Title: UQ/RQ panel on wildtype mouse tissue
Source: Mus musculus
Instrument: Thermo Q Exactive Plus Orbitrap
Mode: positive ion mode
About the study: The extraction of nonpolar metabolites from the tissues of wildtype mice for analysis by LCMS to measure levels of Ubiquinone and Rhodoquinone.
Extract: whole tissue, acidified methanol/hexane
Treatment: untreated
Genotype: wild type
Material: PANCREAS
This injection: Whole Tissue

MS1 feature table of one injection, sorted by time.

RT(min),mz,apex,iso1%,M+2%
6.59,950.842,1.9e4,-,-
6.60,886.798,5.3e4,57,38
6.61,867.706,4.1e4,58,-
6.61,861.769,3.6e4,45,-
6.61,664.623,3.4e4,-,-
6.61,694.634,2.1e4,-,-
6.62,855.686,3.9e4,59,33
6.62,698.662,1.8e4,-,-
6.62,934.713,1.6e4,-,-
6.63,834.757,2.6e4,57,29
6.63,884.686,1.9e4,-,-
6.64,839.718,4.1e4,58,-
6.64,636.595,2.4e4,-,-
6.64,681.489,2.1e4,40,-
6.64,835.587,1.6e4,-,-
6.65,615.572,3.7e4,-,-
6.65,670.625,2.0e4,-,-
6.65,631.637,1.9e4,-,-
6.65,753.519,1.8e4,-,-
6.65,616.587,1.7e4,-,-
6.65,652.628,1.6e4,-,-
6.66,716.560,1.6e4,-,-
6.66,624.599,1.6e4,41,65
6.67,682.637,2.5e4,51,-
6.67,912.721,1.7e4,-,-
6.69,615.585,2.9e4,-,-
6.69,658.513,1.7e4,-,-
6.71,951.846,1.7e4,-,-
6.72,939.741,2.0e4,-,-
6.73,963.716,1.7e4,-,-
6.75,931.778,3.1e4,77,-
6.75,925.797,3.0e4,-,-
6.75,899.761,2.4e4,-,-
6.75,677.463,2.2e4,-,-
6.75,796.526,2.2e4,-,-
6.75,908.759,1.8e4,-,-
6.75,651.443,1.7e4,-,-
6.75,928.828,1.6e4,-,-
6.75,714.444,1.6e4,-,-
6.76,947.753,3.3e4,67,-
6.76,926.823,3.2e4,-,-
6.76,679.479,2.5e4,-,-
6.76,753.512,1.9e4,-,-
6.77,757.459,2.6e4,-,-
6.77,643.365,2.2e4,-,-
6.77,928.851,2.1e4,-,-
6.77,940.749,2.1e4,72,-
6.77,605.417,1.9e4,-,-
6.78,791.543,1.9e4,-,-
6.78,819.603,1.7e4,-,-
6.78,871.719,1.7e4,-,-
6.79,940.759,2.1e4,-,-
6.79,677.478,1.6e4,-,-
6.81,600.471,2.2e4,-,-
6.81,635.462,2.1e4,-,-
6.81,810.549,1.9e4,-,-
6.81,775.435,1.6e4,-,-
6.86,872.710,2.0e4,-,-
6.87,907.758,3.0e4,-,-
6.87,882.749,1.9e4,-,-
6.88,937.717,2.8e4,75,-
6.89,642.509,1.8e4,-,-
6.90,822.761,4.1e4,57,-
6.90,913.734,2.2e4,57,-
6.91,731.424,2.5e4,-,-
6.91,670.422,1.8e4,-,-
6.92,912.723,2.0e4,-,-
6.94,843.693,4.7e4,57,-
6.94,907.792,2.8e4,-,-
6.98,898.740,1.9e4,64,-
6.99,687.386,2.0e4,-,-
6.99,631.640,1.9e4,-,-
6.99,939.722,1.8e4,-,-
7.00,649.439,2.3e4,-,-
7.02,937.721,2.8e4,-,-
7.02,791.543,2.6e4,-,-
7.02,913.723,2.6e4,-,-
7.02,885.698,2.3e4,-,-
7.02,610.596,2.0e4,46,-
7.03,893.717,5.3e4,-,-
7.03,917.703,2.6e4,-,-
7.03,912.708,2.3e4,-,-
7.03,891.685,2.0e4,72,-
7.03,973.758,2.0e4,64,53
7.03,868.703,1.8e4,-,-
7.03,681.494,1.8e4,-,-
7.04,919.733,3.4e4,-,-
7.05,810.576,1.9e4,-,-
7.05,796.542,1.6e4,-,-
7.06,909.704,4.8e4,-,-
7.06,957.793,1.9e4,79,-
7.07,933.704,1.6e4,-,-
7.09,919.751,4.1e4,72,-
7.09,907.651,2.1e4,-,-
7.10,931.785,3.5e4,70,-
7.10,948.750,1.7e4,-,-
7.11,935.731,3.4e4,-,-
7.11,898.748,1.7e4,-,-
7.13,819.601,2.0e4,-,-
7.13,863.624,1.6e4,-,-
7.14,640.592,1.7e4,-,-
7.14,635.459,1.6e4,-,-
7.15,888.806,4.9e4,56,32
7.15,937.732,2.2e4,-,-
7.18,862.783,3.4e4,61,26
7.18,610.603,1.9e4,-,-
7.18,951.692,1.6e4,-,-
7.19,818.456,1.8e4,-,-
7.20,858.685,1.6e4,-,-
7.21,615.575,3.9e4,-,-
7.21,884.710,3.9e4,-,-
7.21,805.558,2.4e4,-,-
7.21,737.551,2.2e4,-,-
7.21,912.723,2.2e4,-,-
7.21,857.698,2.1e4,-,-
7.21,744.571,1.7e4,42,-
7.22,919.728,4.0e4,-,-
7.22,681.488,2.2e4,39,-
7.22,841.732,2.0e4,63,-
7.22,898.761,1.8e4,-,-
7.22,688.527,1.7e4,-,-
7.23,626.668,2.5e4,53,-
7.23,937.721,2.0e4,61,-
7.27,658.511,1.7e4,-,-
7.29,677.470,2.7e4,-,-
7.29,810.570,2.0e4,-,-
7.30,621.441,2.7e4,-,-
7.31,949.778,4.0e4,67,-
7.31,753.513,1.7e4,-,-
7.31,965.734,1.6e4,-,-
7.33,928.851,3.8e4,59,-
7.35,604.532,4.5e4,-,-
7.35,796.525,1.7e4,-,-
7.37,942.271,1.7e4,110,-
7.38,879.606,2.1e4,-,-
7.39,649.440,1.7e4,-,-
7.40,900.742,2.7e4,-,-
7.40,605.538,1.6e4,36,-
7.41,651.452,2.4e4,-,-
7.43,652.446,2.6e4,65,-
7.43,929.264,1.9e4,57,-
7.43,660.493,1.6e4,-,-
7.46,687.390,1.7e4,-,-
7.48,810.560,1.7e4,71,-
7.48,929.762,1.7e4,-,-
7.48,966.739,1.6e4,-,-
7.49,850.790,4.9e4,-,-
7.50,677.475,1.6e4,-,-
7.50,658.515,1.6e4,-,-
7.53,774.437,2.2e4,-,-
7.54,917.717,2.1e4,-,-
7.55,851.799,2.9e4,-,-
7.55,939.731,2.5e4,64,-
7.58,909.678,2.4e4,-,-
7.58,941.728,1.7e4,60,-
7.61,737.547,2.0e4,-,-
7.61,818.455,2.0e4,-,-
7.61,891.689,2.0e4,-,-
7.61,658.508,1.9e4,54,-
7.61,635.458,1.7e4,-,-
7.64,640.593,2.3e4,-,-
7.65,669.622,2.0e4,-,-
7.67,937.730,2.2e4,-,-
7.70,696.652,3.7e4,46,-
7.70,638.606,2.7e4,-,-
7.70,658.512,1.7e4,-,-
7.71,666.640,2.2e4,47,-
7.73,668.621,4.2e4,-,-
7.74,921.756,4.5e4,66,-
7.74,939.752,1.8e4,-,-
7.75,933.687,1.6e4,-,-
7.76,677.477,1.8e4,-,-
7.78,937.750,3.4e4,-,-
7.79,890.815,2.4e4,-,-
7.80,896.755,4.1e4,-,-
7.80,890.825,2.1e4,-,-
7.81,666.463,2.1e4,56,-
7.82,938.750,2.5e4,-,-
7.82,920.722,2.2e4,-,-
7.82,907.639,2.1e4,-,-
7.82,863.626,2.0e4,-,-
7.83,649.440,1.7e4,-,-
7.86,879.595,2.4e4,-,-
7.87,896.731,4.3e4,-,-
7.87,935.714,2.4e4,-,-
7.87,881.753,1.9e4,-,-
7.87,891.677,1.8e4,-,-
7.88,921.741,4.3e4,64,-
7.88,870.728,1.8e4,-,-
7.89,919.724,3.8e4,-,-
7.89,867.701,2.5e4,63,-
7.89,835.571,2.4e4,-,-
7.89,883.674,2.4e4,-,-
7.89,907.649,2.3e4,-,-
7.89,610.597,2.3e4,-,-
7.89,796.541,1.7e4,-,-
7.90,909.692,3.8e4,57,-
7.90,774.448,3.0e4,-,-
7.90,885.702,2.6e4,67,45
7.90,917.702,2.1e4,-,-
7.90,775.578,1.6e4,-,-
7.90,814.645,1.6e4,-,-
7.96,939.733,1.7e4,-,-
7.96,933.700,1.6e4,-,-
7.97,610.611,2.4e4,-,-
7.98,615.575,4.3e4,-,-
8.01,811.594,1.7e4,-,-
8.01,762.592,1.9e4,51,-
8.01,738.505,2.1e4,-,-
8.01,780.551,1.7e4,-,-
8.02,911.714,3.5e4,-,-
8.02,807.570,2.4e4,-,-
8.02,937.715,2.0e4,-,-
8.02,666.640,1.7e4,-,-
8.02,744.566,1.6e4,-,-
8.02,909.669,2.7e4,-,-
8.02,913.722,2.1e4,48,-
8.02,907.652,2.0e4,-,-
8.02,796.525,1.9e4,-,-
8.03,937.726,2.0e4,-,-
8.03,791.544,2.0e4,-,-
8.03,870.719,1.8e4,-,-
8.03,924.772,1.7e4,-,-
8.03,610.612,2.1e4,-,-
8.04,705.505,1.6e4,-,-
8.04,911.704,3.3e4,-,-
8.04,621.439,2.5e4,-,-
8.04,930.870,1.8e4,-,-
8.04,892.691,1.6e4,-,-
8.05,810.579,3.1e4,-,-
8.05,948.282,1.6e4,67,70
8.06,909.683,2.0e4,-,-
8.06,605.417,1.8e4,-,-
8.06,632.634,1.6e4,-,-
8.07,910.262,2.5e4,42,-
8.07,863.623,1.7e4,-,-
8.08,930.860,2.8e4,-,-
8.08,953.789,1.9e4,-,-
8.08,605.418,1.6e4,-,-
8.08,744.567,1.8e4,-,-
8.09,610.597,2.2e4,-,-
8.09,939.736,1.6e4,-,-
8.09,774.437,2.9e4,-,-
8.09,912.718,2.0e4,-,-
8.09,933.690,1.8e4,-,-
8.09,880.612,1.6e4,-,-
8.09,814.654,1.6e4,-,-
8.09,907.655,2.8e4,-,-
8.09,879.597,2.5e4,-,-
8.09,706.500,2.0e4,-,-
8.09,753.506,1.7e4,-,-
8.09,884.690,1.7e4,-,-
8.10,707.494,1.7e4,-,-
8.10,923.776,2.4e4,-,-
8.10,951.796,4.6e4,74,-
8.10,672.530,2.5e4,-,-
8.10,631.547,2.4e4,-,-
8.11,931.861,2.1e4,-,-
8.11,677.473,1.8e4,-,-
8.11,811.587,1.6e4,-,-
8.12,935.824,5.2e4,68,-
8.12,928.751,1.6e4,-,-
8.14,706.499,1.8e4,-,-
8.14,615.584,3.1e4,-,-
8.14,921.747,2.8e4,-,-
8.14,905.856,2.3e4,-,-
8.14,911.692,2.9e4,-,-
8.14,610.599,1.8e4,-,-
8.14,687.387,1.8e4,-,-
8.14,939.739,1.6e4,-,-
8.15,774.448,2.7e4,-,-
8.15,907.661,2.5e4,-,-
8.15,937.716,2.1e4,-,-
8.15,863.630,1.8e4,-,-
8.15,643.367,1.8e4,-,-
8.16,796.525,1.7e4,-,-
8.16,605.417,1.6e4,-,-
8.16,930.866,2.2e4,-,-
8.16,610.597,1.9e4,-,-
8.16,744.571,1.7e4,46,-
8.17,917.708,2.2e4,-,-
8.17,928.755,1.6e4,-,-
8.17,905.840,3.7e4,-,-
8.17,911.779,2.2e4,-,-
8.17,632.647,2.5e4,-,-
8.18,753.517,1.7e4,38,-
8.18,693.467,1.6e4,-,-
8.18,818.457,2.2e4,30,-
8.18,885.694,2.2e4,-,-
8.18,791.543,2.2e4,-,-
8.18,937.722,2.1e4,70,-
8.18,933.699,1.9e4,55,-
8.19,912.714,2.1e4,90,-
8.19,757.456,2.1e4,-,-
8.19,908.675,1.7e4,-,-
8.19,731.424,1.6e4,-,-
8.19,819.602,2.1e4,-,-
8.19,775.572,1.9e4,-,-
8.19,884.683,1.8e4,-,-
8.19,752.516,3.5e4,-,-
8.19,649.437,1.6e4,49,-
8.20,679.482,4.9e4,-,-
8.20,957.290,2.3e4,68,-
8.20,906.863,2.1e4,-,-
8.20,605.418,1.6e4,-,-
8.21,920.715,1.9e4,-,-
8.21,642.512,2.1e4,42,-
8.21,681.486,4.3e4,-,-
8.21,928.762,1.7e4,-,-
8.21,606.553,1.6e4,-,-
8.22,957.804,2.1e4,-,-
8.22,610.597,1.7e4,-,-
8.23,913.727,2.1e4,-,-
8.23,687.400,1.7e4,36,-
8.23,885.698,1.9e4,-,-
8.23,958.293,1.8e4,-,-
8.24,922.745,2.0e4,-,-
8.24,796.525,1.6e4,-,-
8.24,905.849,3.6e4,-,-
8.24,605.546,3.3e4,-,-
8.25,936.825,2.0e4,-,-
8.25,649.444,1.9e4,-,-
8.25,738.504,1.6e4,-,-
8.25,935.830,1.9e4,-,-
8.25,937.729,1.8e4,-,-
8.25,744.568,1.6e4,34,-
8.26,774.436,2.3e4,-,-
8.27,635.464,2.1e4,-,-
8.28,631.548,1.6e4,-,-
8.28,640.595,1.6e4,-,-
8.28,885.667,1.6e4,-,-
8.28,610.612,2.0e4,41,-
8.29,757.454,2.0e4,-,-
8.29,610.597,1.9e4,-,-
8.30,907.668,2.5e4,49,-
8.30,879.598,2.4e4,-,-
8.30,885.682,1.8e4,-,-
8.30,774.448,2.5e4,-,-
8.30,753.514,1.7e4,-,-
8.31,658.512,1.7e4,-,-
8.31,780.553,1.8e4,-,-
8.31,879.605,1.6e4,-,-
8.32,883.770,2.9e4,50,-
8.32,905.834,2.1e4,-,-
8.32,737.553,2.5e4,-,-
8.32,863.621,2.0e4,-,-
8.33,900.761,2.1e4,-,-
8.33,922.737,1.7e4,-,-
8.33,811.591,1.6e4,-,-
8.34,879.595,2.0e4,-,-
8.34,677.474,1.8e4,-,-
8.34,757.458,2.1e4,-,-
8.35,899.754,3.4e4,-,-
8.35,886.703,1.6e4,-,-
8.36,863.631,1.6e4,-,-
8.36,635.454,1.6e4,-,-
8.36,811.585,1.6e4,-,-
8.37,909.681,2.1e4,-,-
8.38,610.612,2.0e4,-,-
8.38,811.598,1.9e4,-,-
8.38,907.660,2.6e4,-,-
8.38,937.726,2.5e4,-,-
8.38,757.451,2.0e4,-,-
8.38,687.384,1.6e4,-,-
8.39,632.644,2.3e4,-,-
8.39,912.718,2.0e4,-,-
8.39,927.763,1.9e4,-,-
8.39,649.437,1.7e4,46,-
8.39,774.447,3.1e4,-,-
8.39,748.541,1.6e4,-,-
8.40,935.705,2.7e4,57,-
8.40,626.398,1.8e4,-,-
8.40,792.553,1.6e4,-,-
8.40,917.708,2.4e4,61,-
8.40,923.775,2.4e4,-,-
8.40,868.701,1.7e4,-,-
8.41,738.506,1.9e4,-,-
8.41,737.553,2.1e4,-,-
8.42,638.613,1.9e4,-,-
8.42,811.590,1.9e4,-,-
8.42,677.480,1.6e4,-,-
8.42,757.455,2.0e4,-,-
8.42,898.750,2.4e4,-,-
8.43,614.490,1.8e4,-,-
8.43,796.524,1.8e4,-,-
8.43,791.542,2.1e4,-,-
8.43,732.553,2.0e4,-,-
8.43,883.657,1.8e4,-,-
8.44,911.711,3.7e4,57,-
8.44,774.447,3.2e4,-,-
8.44,907.669,3.0e4,-,-
8.44,879.597,2.7e4,-,-
8.44,861.497,2.6e4,60,-
8.44,913.721,2.2e4,-,-
8.44,935.719,2.2e4,-,-
8.44,910.683,1.9e4,-,-
8.44,775.572,1.9e4,-,-
8.44,643.368,1.8e4,-,-
8.44,687.388,1.7e4,-,-
8.44,750.526,1.7e4,-,-
